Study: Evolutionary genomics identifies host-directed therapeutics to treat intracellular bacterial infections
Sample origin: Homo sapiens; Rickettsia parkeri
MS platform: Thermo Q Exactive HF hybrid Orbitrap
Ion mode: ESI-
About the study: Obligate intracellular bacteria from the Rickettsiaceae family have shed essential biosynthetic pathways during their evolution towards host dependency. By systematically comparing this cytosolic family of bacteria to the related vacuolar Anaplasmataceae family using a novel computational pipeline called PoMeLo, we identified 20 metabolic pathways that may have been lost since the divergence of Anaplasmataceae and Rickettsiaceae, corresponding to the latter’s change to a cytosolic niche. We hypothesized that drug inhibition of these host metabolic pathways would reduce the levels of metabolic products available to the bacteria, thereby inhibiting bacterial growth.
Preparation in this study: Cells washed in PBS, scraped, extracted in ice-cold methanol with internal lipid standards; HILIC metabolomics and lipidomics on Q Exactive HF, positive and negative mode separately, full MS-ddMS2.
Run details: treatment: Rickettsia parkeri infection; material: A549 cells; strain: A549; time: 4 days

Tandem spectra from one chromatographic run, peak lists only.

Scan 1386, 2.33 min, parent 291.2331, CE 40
Masse 56.163 Int. 6, Masse 61.592 Int. 6, Masse 82.863 Int. 7, Masse 92.854 Int. 7, Masse 127.000 Int. 7, Masse 291.233 Int. 100

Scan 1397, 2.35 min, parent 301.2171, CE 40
Masse 63.904 Int. 7, Masse 104.498 Int. 7, Masse 228.370 Int. 8, Masse 301.218 Int. 100

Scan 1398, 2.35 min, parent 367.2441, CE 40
Masse 51.950 Int. 71, Masse 138.017 Int. 69, Masse 203.926 Int. 74, Masse 217.003 Int. 100, Masse 281.126 Int. 75, Masse 357.914 Int. 77

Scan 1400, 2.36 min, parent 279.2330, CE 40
Masse 261.221 Int. 1, Masse 279.233 Int. 100

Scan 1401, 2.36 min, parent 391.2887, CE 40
Masse 59.013 Int. 100, Masse 301.804 Int. 3

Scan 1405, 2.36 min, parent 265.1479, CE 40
Masse 53.878 Int. 5, Masse 65.610 Int. 5, Masse 70.515 Int. 5, Masse 96.959 Int. 100, Masse 97.179 Int. 5, Masse 107.620 Int. 5, Masse 207.338 Int. 6, Masse 265.148 Int. 98

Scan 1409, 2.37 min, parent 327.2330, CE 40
Masse 68.971 Int. 54, Masse 93.946 Int. 43, Masse 170.885 Int. 44, Masse 301.781 Int. 100, Masse 327.232 Int. 56

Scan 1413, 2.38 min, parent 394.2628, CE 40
Masse 61.987 Int. 100, Masse 86.017 Int. 18, Masse 203.863 Int. 14, Masse 310.267 Int. 16

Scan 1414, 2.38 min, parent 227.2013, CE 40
Masse 54.901 Int. 4, Masse 183.193 Int. 4, Masse 213.914 Int. 5, Masse 227.201 Int. 100

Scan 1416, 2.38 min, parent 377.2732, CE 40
Masse 65.303 Int. 62, Masse 188.422 Int. 69, Masse 248.657 Int. 68, Masse 301.791 Int. 100, Masse 348.338 Int. 79

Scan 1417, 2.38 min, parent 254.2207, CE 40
Masse 64.887 Int. 7, Masse 69.024 Int. 8, Masse 179.036 Int. 7, Masse 254.220 Int. 100

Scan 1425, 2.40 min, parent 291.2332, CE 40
Masse 59.013 Int. 16, Masse 59.062 Int. 7, Masse 62.948 Int. 7, Masse 291.233 Int. 100

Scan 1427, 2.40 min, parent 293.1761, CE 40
Masse 96.959 Int. 50, Masse 136.089 Int. 42, Masse 192.115 Int. 38, Masse 193.160 Int. 91, Masse 220.147 Int. 65, Masse 221.154 Int. 100, Masse 236.105 Int. 82, Masse 249.186 Int. 28, Masse 293.178 Int. 87

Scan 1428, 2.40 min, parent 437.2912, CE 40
Masse 57.011 Int. 36, Masse 59.013 Int. 100, Masse 91.100 Int. 32, Masse 301.793 Int. 50

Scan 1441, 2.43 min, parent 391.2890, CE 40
Masse 59.013 Int. 100, Masse 301.792 Int. 4, Masse 331.267 Int. 3

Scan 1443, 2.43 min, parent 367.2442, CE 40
Masse 59.013 Int. 81, Masse 202.986 Int. 100, Masse 301.811 Int. 81

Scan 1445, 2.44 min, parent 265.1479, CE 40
Masse 65.935 Int. 5, Masse 96.959 Int. 100, Masse 192.794 Int. 5, Masse 198.788 Int. 5, Masse 265.148 Int. 81

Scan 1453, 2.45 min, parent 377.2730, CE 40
Masse 53.143 Int. 44, Masse 62.194 Int. 44, Masse 95.847 Int. 44, Masse 121.313 Int. 53, Masse 135.247 Int. 45, Masse 190.550 Int. 45, Masse 201.503 Int. 45, Masse 262.155 Int. 51, Masse 301.781 Int. 100, Masse 339.538 Int. 48

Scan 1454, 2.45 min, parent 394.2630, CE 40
Masse 61.987 Int. 100, Masse 129.949 Int. 25, Masse 178.958 Int. 21, Masse 264.103 Int. 21, Masse 283.812 Int. 22, Masse 301.792 Int. 37, Masse 351.845 Int. 21

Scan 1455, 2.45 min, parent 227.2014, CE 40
Masse 57.033 Int. 6, Masse 60.969 Int. 6, Masse 131.043 Int. 5, Masse 227.201 Int. 100

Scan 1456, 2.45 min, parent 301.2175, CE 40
Masse 83.050 Int. 5, Masse 86.023 Int. 7, Masse 126.152 Int. 5, Masse 184.156 Int. 6, Masse 244.187 Int. 6, Masse 301.217 Int. 100

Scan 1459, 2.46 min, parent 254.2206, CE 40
Masse 56.547 Int. 8, Masse 88.655 Int. 8, Masse 91.035 Int. 9, Masse 111.465 Int. 8, Masse 254.220 Int. 100

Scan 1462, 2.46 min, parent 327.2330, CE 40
Masse 59.013 Int. 62, Masse 108.037 Int. 60, Masse 301.779 Int. 80, Masse 327.233 Int. 100

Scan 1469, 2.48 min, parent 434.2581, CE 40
Masse 62.899 Int. 25, Masse 121.954 Int. 81, Masse 224.057 Int. 27, Masse 283.265 Int. 72, Masse 434.260 Int. 100

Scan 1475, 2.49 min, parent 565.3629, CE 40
Masse 67.058 Int. 23, Masse 83.090 Int. 19, Masse 85.864 Int. 24, Masse 119.910 Int. 21, Masse 147.060 Int. 22, Masse 275.707 Int. 22, Masse 283.264 Int. 100, Masse 301.806 Int. 58, Masse 490.135 Int. 23, Masse 508.337 Int. 44

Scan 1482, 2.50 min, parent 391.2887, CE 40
Masse 59.013 Int. 100, Masse 301.794 Int. 3

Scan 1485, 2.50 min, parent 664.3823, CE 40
Masse 59.013 Int. 100, Masse 117.022 Int. 13, Masse 141.016 Int. 82, Masse 143.145 Int. 12, Masse 158.997 Int. 13, Masse 310.287 Int. 14

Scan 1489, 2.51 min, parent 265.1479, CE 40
Masse 64.897 Int. 4, Masse 93.970 Int. 4, Masse 96.959 Int. 100, Masse 149.850 Int. 4, Masse 192.868 Int. 5, Masse 265.148 Int. 79

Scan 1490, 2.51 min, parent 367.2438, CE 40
Masse 56.603 Int. 80, Masse 62.878 Int. 85, Masse 137.761 Int. 83, Masse 165.742 Int. 71, Masse 169.878 Int. 70, Masse 176.029 Int. 72, Masse 301.789 Int. 100

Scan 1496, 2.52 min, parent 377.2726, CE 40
Masse 195.933 Int. 51, Masse 279.233 Int. 66, Masse 301.777 Int. 100, Masse 301.811 Int. 60
